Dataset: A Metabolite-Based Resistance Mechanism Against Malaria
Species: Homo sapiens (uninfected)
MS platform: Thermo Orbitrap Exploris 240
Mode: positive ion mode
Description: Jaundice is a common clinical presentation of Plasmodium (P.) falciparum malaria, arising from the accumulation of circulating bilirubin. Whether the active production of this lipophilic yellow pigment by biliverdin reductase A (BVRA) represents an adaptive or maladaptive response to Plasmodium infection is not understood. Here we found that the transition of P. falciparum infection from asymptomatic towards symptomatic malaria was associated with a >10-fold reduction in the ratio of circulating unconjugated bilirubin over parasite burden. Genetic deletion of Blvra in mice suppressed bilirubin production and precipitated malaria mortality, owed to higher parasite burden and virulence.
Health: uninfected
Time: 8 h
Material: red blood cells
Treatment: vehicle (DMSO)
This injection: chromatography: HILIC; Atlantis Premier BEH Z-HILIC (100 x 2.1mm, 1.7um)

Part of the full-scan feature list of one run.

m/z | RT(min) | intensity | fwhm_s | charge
408.1455 | 9.45 | 6.0e4 | 13 | -
279.0929 | 9.46 | 4.4e4 | 60 | -
88.0755 | 9.49 | 2.4e5 | 7 | -
240.1802 | 9.51 | 1.0e5 | 33 | -
172.1329 | 9.52 | 9.2e4 | 59 | -
228.1954 | 9.52 | 8.7e4 | 60 | -
247.1082 | 9.54 | 2.0e5 | 3 | -
83.0602 | 9.54 | 1.8e5 | 33 | -
368.2191 | 9.54 | 1.5e5 | 5 | -
210.1961 | 9.54 | 1.1e5 | 68 | -
558.3637 | 9.54 | 8.0e4 | 14 | 1
393.2966 | 9.54 | 5.4e4 | 3 | -
215.1250 | 9.54 | 4.8e4 | 33 | -
64.0156 | 9.55 | 4.4e5 | 33 | -
88.0755 | 9.55 | 2.4e5 | 9 | -
186.2213 | 9.55 | 7.2e4 | 10 | -
351.0567 | 9.55 | 6.5e4 | 3 | -
537.1416 | 9.57 | 4.6e5 | 4 | -
775.2394 | 9.57 | 3.5e5 | 5 | -
171.1489 | 9.57 | 2.8e5 | 88 | -
555.1052 | 9.57 | 2.5e5 | 5 | -
146.1649 | 9.57 | 2.3e5 | 15 | -
556.1028 | 9.57 | 2.3e5 | 6 | -
189.1231 | 9.57 | 1.4e5 | 6 | -
280.0631 | 9.57 | 1.4e5 | 6 | -
616.1754 | 9.57 | 1.4e5 | 62 | 1
188.0348 | 9.57 | 1.3e5 | 4 | -
317.0071 | 9.57 | 1.3e5 | 4 | -
167.1540 | 9.57 | 1.2e5 | 71 | -
171.0697 | 9.57 | 7.1e4 | 3 | -
748.2741 | 9.59 | 4.4e5 | 6 | 2
302.1140 | 9.59 | 2.9e5 | 15 | -
285.1387 | 9.59 | 2.8e5 | 10 | -
629.2252 | 9.59 | 2.5e5 | 6 | -
239.0534 | 9.59 | 2.2e5 | 14 | -
756.7632 | 9.59 | 1.3e5 | 6 | -
225.1264 | 9.59 | 1.1e5 | 55 | -
793.2036 | 9.59 | 1.1e5 | 4 | -
278.0604 | 9.59 | 1.1e5 | 5 | -
190.1257 | 9.59 | 1.0e5 | 66 | -
284.1409 | 9.59 | 9.6e4 | 5 | -
65.2722 | 9.59 | 5.8e4 | 4 | -
756.2591 | 9.60 | 3.8e5 | 14 | -
239.0821 | 9.60 | 1.6e5 | 4 | -
753.7587 | 9.60 | 1.5e5 | 6 | -
125.9859 | 9.60 | 1.1e5 | 5 | -
167.0125 | 9.60 | 8.4e4 | 34 | -
264.1052 | 9.62 | 1.9e5 | 4 | -
846.8424 | 9.62 | 1.9e5 | 9 | -
541.1138 | 9.62 | 1.8e5 | 10 | -
151.0962 | 9.62 | 8.0e4 | 67 | -
477.2220 | 9.63 | 5.4e5 | 10 | -
410.1650 | 9.63 | 4.8e5 | 11 | -
864.8215 | 9.63 | 4.4e5 | 7 | -
265.1018 | 9.63 | 4.2e5 | 13 | -
295.0249 | 9.63 | 3.5e5 | 13 | -
521.2409 | 9.63 | 3.3e5 | 13 | -
746.7711 | 9.63 | 3.3e5 | 11 | -
191.1023 | 9.63 | 2.2e5 | 7 | -
152.0364 | 9.63 | 1.8e5 | 8 | -
761.3630 | 9.63 | 1.3e5 | 4 | -
336.0516 | 9.63 | 1.2e5 | 6 | -
531.1189 | 9.65 | 2.3e5 | 9 | -
221.0949 | 9.65 | 1.5e5 | 10 | -
774.2180 | 9.66 | 4.7e5 | 10 | 1
81.9209 | 9.66 | 4.1e5 | 12 | -
132.1017 | 9.66 | 3.7e5 | 19 | -
99.0909 | 9.66 | 3.2e5 | 12 | -
405.1548 | 9.66 | 2.8e5 | 9 | -
856.3323 | 9.66 | 2.7e5 | 9 | -
237.0902 | 9.66 | 2.0e5 | 8 | -
406.1469 | 9.66 | 1.8e5 | 10 | -
769.2182 | 9.66 | 1.5e5 | 7 | -
262.0861 | 9.66 | 1.4e5 | 15 | -
642.2495 | 9.66 | 1.3e5 | 6 | -
125.0707 | 9.66 | 1.2e5 | 11 | -
82.0324 | 9.66 | 9.2e4 | 6 | -
99.0897 | 9.68 | 1.8e5 | 11 | -
872.3063 | 9.68 | 1.8e5 | 8 | 2
131.1177 | 9.68 | 1.7e5 | 93 | -
297.0206 | 9.68 | 1.5e5 | 11 | -
104.0704 | 9.68 | 1.4e5 | 8 | -
239.6756 | 9.68 | 1.4e5 | 8 | -
81.9765 | 9.68 | 1.1e5 | 7 | -
79.4785 | 9.69 | 5.1e5 | 7 | -
518.1598 | 9.69 | 3.0e5 | 13 | -
119.3019 | 9.69 | 2.6e5 | 9 | -
865.8204 | 9.69 | 2.6e5 | 9 | -
337.0495 | 9.69 | 1.9e5 | 13 | -
481.1953 | 9.69 | 1.7e5 | 8 | -
119.3005 | 9.69 | 1.6e5 | 10 | -
60.0443 | 9.69 | 1.4e5 | 39 | -
768.2133 | 9.71 | 4.7e5 | 7 | -
503.2002 | 9.71 | 4.3e5 | 11 | -
537.1154 | 9.71 | 2.2e5 | 11 | -
777.2138 | 9.71 | 1.2e5 | 9 | -
144.0653 | 9.71 | 1.1e5 | 17 | -
83.6958 | 9.71 | 1.0e5 | 10 | -
258.1095 | 9.73 | 5.4e5 | 9 | -
239.1255 | 9.73 | 5.3e5 | 7 | -
760.3600 | 9.73 | 3.2e5 | 11 | -
539.1169 | 9.73 | 3.1e5 | 12 | -
296.0229 | 9.73 | 2.8e5 | 14 | -
856.8343 | 9.73 | 2.7e5 | 10 | -
759.3397 | 9.73 | 1.8e5 | 11 | -
242.0982 | 9.73 | 1.8e5 | 10 | -
60.0275 | 9.73 | 1.2e5 | 9 | -
746.2709 | 9.74 | 4.4e5 | 12 | -
312.1947 | 9.74 | 4.3e5 | 14 | -
286.1591 | 9.74 | 2.9e5 | 15 | -
263.0917 | 9.74 | 2.1e5 | 16 | -
866.3192 | 9.74 | 1.8e5 | 8 | -
261.0965 | 9.74 | 1.7e5 | 4 | -
239.0706 | 9.74 | 1.6e5 | 10 | -
239.1634 | 9.74 | 1.0e5 | 5 | -
759.2658 | 9.76 | 5.1e5 | 4 | 1
194.1171 | 9.76 | 2.1e5 | 3 | -
556.1034 | 9.76 | 1.8e5 | 4 | -
190.1257 | 9.76 | 1.0e5 | 482 | -
521.1676 | 9.77 | 5.0e5 | 4 | 1
537.1417 | 9.77 | 3.7e5 | 4 | -
298.1540 | 9.77 | 1.5e5 | 3 | -
616.1755 | 9.77 | 1.3e5 | 14 | -
112.0948 | 9.77 | 1.0e5 | 105 | -
364.0102 | 9.77 | 8.0e4 | 3 | -
139.9877 | 9.77 | 7.7e4 | 9 | -
317.0070 | 9.77 | 5.0e4 | 4 | -
283.0693 | 9.79 | 4.4e5 | 8 | 1
299.0433 | 9.79 | 4.3e5 | 5 | -
422.1054 | 9.79 | 8.9e4 | 7 | -
352.2452 | 9.79 | 7.1e4 | 6 | -
210.1096 | 9.79 | 6.9e4 | 4 | -
144.1381 | 9.79 | 6.4e4 | 186 | -
315.0171 | 9.79 | 6.1e4 | 4 | -
113.1071 | 9.80 | 4.0e5 | 21 | -
184.1805 | 9.80 | 2.4e5 | 192 | 1
368.2191 | 9.80 | 1.2e5 | 8 | -
406.1314 | 9.80 | 1.1e5 | 8 | -
230.0785 | 9.80 | 1.1e5 | 7 | -
74.0952 | 9.80 | 1.0e5 | 4 | -
241.1543 | 9.80 | 7.3e4 | 18 | -
438.3783 | 9.80 | 6.7e4 | 307 | -
140.9955 | 9.80 | 4.5e4 | 119 | -
74.0950 | 9.82 | 1.2e5 | 17 | -
118.1224 | 9.82 | 6.1e4 | 118 | -
360.3620 | 9.82 | 4.7e4 | 109 | -
102.1275 | 9.83 | 1.8e5 | 10 | -
114.0911 | 9.83 | 1.4e5 | 277 | -
173.0782 | 9.83 | 7.3e4 | 75 | -
176.1279 | 9.83 | 6.0e4 | 32 | -
220.0999 | 9.83 | 4.5e4 | 8 | -
118.0860 | 9.85 | 4.9e5 | 44 | -
115.1227 | 9.85 | 3.9e5 | 8 | 1
146.1649 | 9.85 | 3.7e5 | 9 | -
72.0806 | 9.85 | 2.6e5 | 31 | -
90.0547 | 9.85 | 2.2e5 | 4 | -
130.0496 | 9.85 | 2.1e5 | 3 | -
203.2226 | 9.85 | 1.9e5 | 27 | 1
419.7134 | 9.85 | 5.5e4 | 15 | -
90.9764 | 9.85 | 4.8e4 | 10 | -
194.1172 | 9.86 | 4.5e5 | 21 | -
198.1272 | 9.86 | 3.1e5 | 5 | -
129.1020 | 9.86 | 2.2e5 | 17 | -
221.1027 | 9.86 | 7.6e4 | 7 | -
233.0782 | 9.86 | 7.3e4 | 33 | -
70.0650 | 9.86 | 6.1e4 | 112 | -
204.1227 | 9.86 | 5.1e4 | 13 | -
265.0800 | 9.86 | 5.0e4 | 6 | -
452.3939 | 9.86 | 4.8e4 | 200 | -
247.1083 | 9.88 | 4.6e5 | 16 | 1
76.0391 | 9.88 | 4.1e5 | 13 | -
130.1590 | 9.88 | 3.8e5 | 7 | -
417.2215 | 9.88 | 2.3e5 | 6 | 1
257.1717 | 9.88 | 8.2e4 | 6 | -
264.0858 | 9.88 | 7.6e4 | 12 | -
192.1228 | 9.88 | 6.4e4 | 35 | -
237.0766 | 9.88 | 6.4e4 | 8 | -
388.1562 | 9.88 | 5.7e4 | 4 | -
139.1189 | 9.88 | 4.6e4 | 356 | -
342.0144 | 9.88 | 4.6e4 | 8 | -
132.1017 | 9.90 | 3.4e5 | 6 | -
199.1206 | 9.90 | 2.8e5 | 13 | 1
90.0547 | 9.90 | 2.4e5 | 15 | -
189.0521 | 9.90 | 5.0e4 | 34 | -
433.1953 | 9.90 | 4.9e4 | 6 | -
154.1336 | 9.91 | 4.6e5 | 15 | 1
162.1122 | 9.91 | 2.5e5 | 18 | -
210.1962 | 9.91 | 1.2e5 | 140 | -
395.2395 | 9.91 | 1.2e5 | 10 | 1
472.2394 | 9.93 | 9.9e4 | 9 | -
95.0602 | 9.93 | 8.0e4 | 16 | -
232.1653 | 9.93 | 7.3e4 | 6 | -
505.1595 | 9.93 | 6.3e4 | 10 | -
380.3365 | 9.93 | 5.8e4 | 345 | -
271.9810 | 9.93 | 4.6e4 | 15 | -
359.0908 | 9.94 | 1.7e5 | 12 | -
147.0720 | 9.94 | 1.7e5 | 8 | -
346.0565 | 9.94 | 1.3e5 | 9 | -
74.0971 | 9.96 | 2.3e5 | 5 | -
372.0443 | 9.96 | 2.1e5 | 9 | -
252.0930 | 9.96 | 1.2e5 | 9 | -
262.1281 | 9.96 | 9.4e4 | 7 | -
147.0714 | 9.96 | 8.2e4 | 6 | -
388.0182 | 9.96 | 6.7e4 | 8 | -
708.1462 | 9.96 | 5.2e4 | 9 | -
222.9878 | 9.96 | 4.4e4 | 9 | -
252.1438 | 9.97 | 1.8e5 | 11 | 1
337.1090 | 9.97 | 1.6e5 | 9 | -
167.0214 | 9.97 | 1.2e5 | 7 | -
125.0707 | 9.97 | 9.2e4 | 62 | -
682.1578 | 9.97 | 9.0e4 | 7 | 1
380.1899 | 9.97 | 7.7e4 | 8 | -
375.0650 | 9.97 | 7.0e4 | 12 | -
226.0496 | 9.97 | 6.6e4 | 12 | -
293.1452 | 9.97 | 6.4e4 | 5 | -
686.1648 | 9.97 | 6.2e4 | 6 | 1
517.1155 | 9.97 | 5.4e4 | 7 | -
249.0012 | 9.97 | 4.5e4 | 11 | -
89.1071 | 9.97 | 4.5e4 | 43 | -
225.1264 | 9.99 | 4.7e5 | 10 | 1
148.0732 | 9.99 | 2.7e5 | 7 | -
207.0139 | 9.99 | 2.7e5 | 13 | 1
315.1271 | 9.99 | 2.5e5 | 6 | 1
101.0707 | 9.99 | 2.4e5 | 9 | -
385.1746 | 9.99 | 2.0e5 | 9 | -
350.0625 | 9.99 | 2.0e5 | 9 | 1
151.0475 | 9.99 | 2.0e5 | 6 | -
477.1609 | 9.99 | 1.8e5 | 7 | 1
514.1072 | 9.99 | 1.8e5 | 7 | -
371.0466 | 9.99 | 1.7e5 | 9 | -
152.0315 | 9.99 | 1.7e5 | 7 | -
198.1294 | 9.99 | 1.4e5 | 6 | -
496.1311 | 9.99 | 1.4e5 | 7 | 1
349.0647 | 9.99 | 1.4e5 | 10 | -
245.0201 | 9.99 | 1.4e5 | 12 | -
495.1336 | 9.99 | 1.2e5 | 7 | -
153.0656 | 9.99 | 1.1e5 | 7 | -
293.0839 | 9.99 | 1.1e5 | 6 | -
540.0950 | 9.99 | 1.0e5 | 6 | -
109.0758 | 9.99 | 7.9e4 | 8 | -
244.0223 | 9.99 | 7.9e4 | 13 | -
373.0419 | 9.99 | 7.0e4 | 9 | -
409.2552 | 9.99 | 6.9e4 | 8 | -
387.0205 | 9.99 | 6.3e4 | 7 | -
685.1661 | 9.99 | 5.5e4 | 8 | -
168.1493 | 9.99 | 5.3e4 | 7 | -
530.0810 | 9.99 | 5.2e4 | 6 | -
521.1242 | 9.99 | 4.9e4 | 10 | -
371.1953 | 9.99 | 4.9e4 | 5 | -
231.0285 | 9.99 | 4.9e4 | 12 | -
102.0547 | 9.99 | 4.6e4 | 9 | -
492.1255 | 10.00 | 2.0e5 | 7 | 1
83.0602 | 10.00 | 1.9e5 | 9 | -
503.1733 | 10.00 | 1.7e5 | 9 | 1
331.0920 | 10.00 | 1.5e5 | 10 | -
245.9930 | 10.00 | 1.2e5 | 10 | -
499.1427 | 10.00 | 1.0e5 | 8 | -
518.1131 | 10.00 | 1.0e5 | 9 | -
213.1361 | 10.00 | 8.9e4 | 7 | -
527.1414 | 10.00 | 8.0e4 | 12 | -
698.1324 | 10.00 | 6.5e4 | 6 | -
351.0601 | 10.00 | 5.8e4 | 8 | -
638.1942 | 10.00 | 5.4e4 | 6 | -
265.0804 | 10.00 | 4.5e4 | 9 | -
270.1921 | 10.02 | 8.5e4 | 11 | -
114.0660 | 10.03 | 4.7e5 | 107 | 1
117.1384 | 10.03 | 8.0e4 | 124 | -
95.0602 | 10.03 | 5.2e4 | 6 | -
129.1020 | 10.05 | 1.8e5 | 45 | -
417.2214 | 10.05 | 1.3e5 | 5 | 1
431.2370 | 10.05 | 7.7e4 | 6 | -
353.0738 | 10.05 | 5.3e4 | 10 | -
408.3678 | 10.05 | 4.4e4 | 290 | 1
132.1017 | 10.06 | 3.0e5 | 6 | -
253.0104 | 10.06 | 5.3e4 | 6 | -
494.8108 | 10.08 | 5.9e4 | 14 | -
83.0601 | 10.10 | 1.8e5 | 5 | -
159.1489 | 10.13 | 5.8e4 | 195 | -
167.0125 | 10.14 | 2.9e5 | 18 | -
177.0243 | 10.16 | 3.4e5 | 6 | 1
162.0758 | 10.16 | 7.8e4 | 40 | -
191.1387 | 10.17 | 2.2e5 | 8 | 1
217.1043 | 10.17 | 9.8e4 | 65 | -
126.0547 | 10.17 | 7.9e4 | 252 | -
144.9819 | 10.17 | 6.2e4 | 15 | -
194.1173 | 10.19 | 4.4e5 | 44 | -
247.1084 | 10.19 | 2.0e5 | 8 | 1
192.9983 | 10.19 | 1.5e5 | 8 | -
252.1439 | 10.19 | 9.8e4 | 7 | -
331.0596 | 10.19 | 9.7e4 | 7 | -
344.0131 | 10.19 | 8.3e4 | 6 | -
322.0313 | 10.19 | 7.9e4 | 6 | -
343.0153 | 10.19 | 7.3e4 | 6 | -
263.0822 | 10.20 | 5.6e5 | 7 | 1
132.1017 | 10.20 | 3.4e5 | 42 | -
87.0551 | 10.20 | 2.2e5 | 7 | -
303.0607 | 10.20 | 8.1e4 | 7 | -
321.0335 | 10.20 | 7.8e4 | 6 | -
198.1294 | 10.20 | 7.4e4 | 9 | -
198.1186 | 10.20 | 5.8e4 | 12 | -
434.1268 | 10.20 | 5.5e4 | 6 | -
283.1097 | 10.20 | 5.5e4 | 7 | -
325.0427 | 10.20 | 5.5e4 | 7 | -
155.0425 | 10.20 | 5.1e4 | 5 | -
450.1005 | 10.20 | 4.6e4 | 6 | -
395.2395 | 10.20 | 4.4e4 | 6 | -
90.0548 | 10.22 | 2.2e5 | 50 | -
284.1061 | 10.22 | 2.2e5 | 8 | 1
537.1940 | 10.22 | 8.4e4 | 5 | -
104.1068 | 10.22 | 8.1e4 | 14 | -
318.0252 | 10.22 | 8.0e4 | 6 | -
198.1282 | 10.22 | 6.9e4 | 9 | -
231.0045 | 10.22 | 5.6e4 | 9 | -
146.1650 | 10.23 | 4.1e5 | 32 | 1
88.0391 | 10.23 | 6.6e4 | 8 | -
291.0144 | 10.23 | 5.2e4 | 7 | -
83.0602 | 10.25 | 2.2e5 | 81 | -
110.0568 | 10.25 | 1.5e5 | 8 | -
494.8110 | 10.27 | 6.3e4 | 9 | -
130.1588 | 10.28 | 4.1e5 | 25 | -
150.0136 | 10.28 | 4.9e4 | 7 | -
100.1119 | 10.33 | 1.4e5 | 63 | -
184.9853 | 10.36 | 4.6e5 | 18 | -
115.1228 | 10.37 | 4.0e5 | 110 | -
143.1541 | 10.39 | 9.4e4 | 186 | -
75.0933 | 10.39 | 5.0e4 | 160 | -
256.1039 | 10.40 | 5.1e4 | 9 | -
277.0824 | 10.42 | 4.5e4 | 10 | -
195.1545 | 10.44 | 1.5e5 | 8 | -
170.0922 | 10.44 | 8.9e4 | 13 | -
189.1343 | 10.44 | 5.8e4 | 7 | -
323.1445 | 10.61 | 3.6e5 | 8 | 1
499.1785 | 10.61 | 5.9e4 | 16 | 1
184.9853 | 10.62 | 4.4e5 | 19 | -
344.0907 | 10.62 | 7.9e4 | 9 | 1
393.3385 | 10.62 | 4.9e4 | 41 | -
345.1262 | 10.62 | 4.4e4 | 9 | -
250.0472 | 10.68 | 5.9e4 | 29 | -
240.1375 | 10.68 | 5.1e4 | 8 | -
217.0614 | 10.68 | 4.6e4 | 8 | -
239.1170 | 10.70 | 4.9e4 | 8 | -
130.1588 | 10.71 | 4.0e5 | 30 | -
385.7255 | 10.71 | 6.9e4 | 14 | 2
274.0918 | 10.73 | 5.3e5 | 7 | 1
314.0843 | 10.73 | 1.2e5 | 7 | 1
292.1024 | 10.73 | 1.1e5 | 8 | 1
375.2233 | 10.74 | 3.3e5 | 9 | 1
184.9853 | 10.80 | 4.3e5 | 8 | -
159.0762 | 10.82 | 3.6e5 | 8 | 1
198.0847 | 10.82 | 2.8e5 | 7 | 1
214.0586 | 10.82 | 6.6e4 | 13 | -
220.0666 | 10.82 | 6.2e4 | 8 | -
348.0699 | 10.85 | 2.4e5 | 17 | -
112.0867 | 10.88 | 4.3e5 | 10 | 1
346.0089 | 10.88 | 2.4e5 | 17 | 1
194.1173 | 10.90 | 4.0e5 | 9 | -
203.1499 | 10.90 | 2.4e5 | 7 | 1
142.9383 | 10.90 | 4.7e4 | 23 | -
134.1173 | 10.91 | 5.7e4 | 158 | -
388.3165 | 10.91 | 5.1e4 | 55 | -
113.1071 | 10.93 | 4.1e5 | 96 | -
132.1017 | 10.93 | 2.8e5 | 23 | -
149.0635 | 10.94 | 4.9e5 | 5 | 1
312.1162 | 10.94 | 1.3e5 | 7 | -
148.0559 | 10.94 | 4.5e4 | 7 | -
199.1268 | 10.96 | 5.3e5 | 8 | 1
84.0442 | 10.96 | 2.8e5 | 6 | -
154.1336 | 10.96 | 1.3e5 | 8 | -
351.0328 | 10.96 | 1.2e5 | 7 | -
352.0305 | 10.96 | 9.6e4 | 7 | -
351.1580 | 10.96 | 9.5e4 | 6 | -
333.0601 | 10.96 | 8.5e4 | 7 | -
373.0147 | 10.96 | 7.3e4 | 7 | -
147.0762 | 10.96 | 7.0e4 | 6 | -
227.0337 | 10.96 | 6.8e4 | 11 | -
246.0042 | 10.96 | 6.0e4 | 9 | -
218.1244 | 10.96 | 5.5e4 | 6 | -
328.0901 | 10.96 | 5.5e4 | 6 | -
277.0615 | 10.96 | 4.8e4 | 6 | -
361.0589 | 10.96 | 4.8e4 | 9 | -
118.0861 | 10.97 | 4.9e5 | 62 | -
192.0241 | 10.97 | 2.1e5 | 10 | -
102.0548 | 10.97 | 1.9e5 | 7 | -
263.0823 | 10.97 | 1.8e5 | 6 | -
132.0766 | 10.97 | 1.2e5 | 7 | -
207.9980 | 10.97 | 9.1e4 | 10 | -
374.0124 | 10.97 | 8.0e4 | 6 | -
252.1439 | 10.97 | 5.9e4 | 9 | -
247.1084 | 10.97 | 5.2e4 | 6 | -
495.0776 | 10.97 | 4.8e4 | 6 | -
135.0665 | 10.97 | 4.8e4 | 7 | -
95.0602 | 10.97 | 4.7e4 | 16 | -
245.0064 | 10.97 | 4.3e4 | 10 | -
199.1206 | 10.99 | 6.3e4 | 8 | -
374.3008 | 11.01 | 1.5e5 | 22 | -
397.2050 | 11.05 | 4.4e4 | 9 | -
238.0448 | 11.08 | 1.1e5 | 8 | -
198.0523 | 11.08 | 6.9e4 | 7 | -
392.1514 | 11.24 | 4.5e4 | 7 | -
369.0754 | 11.25 | 8.0e4 | 7 | -
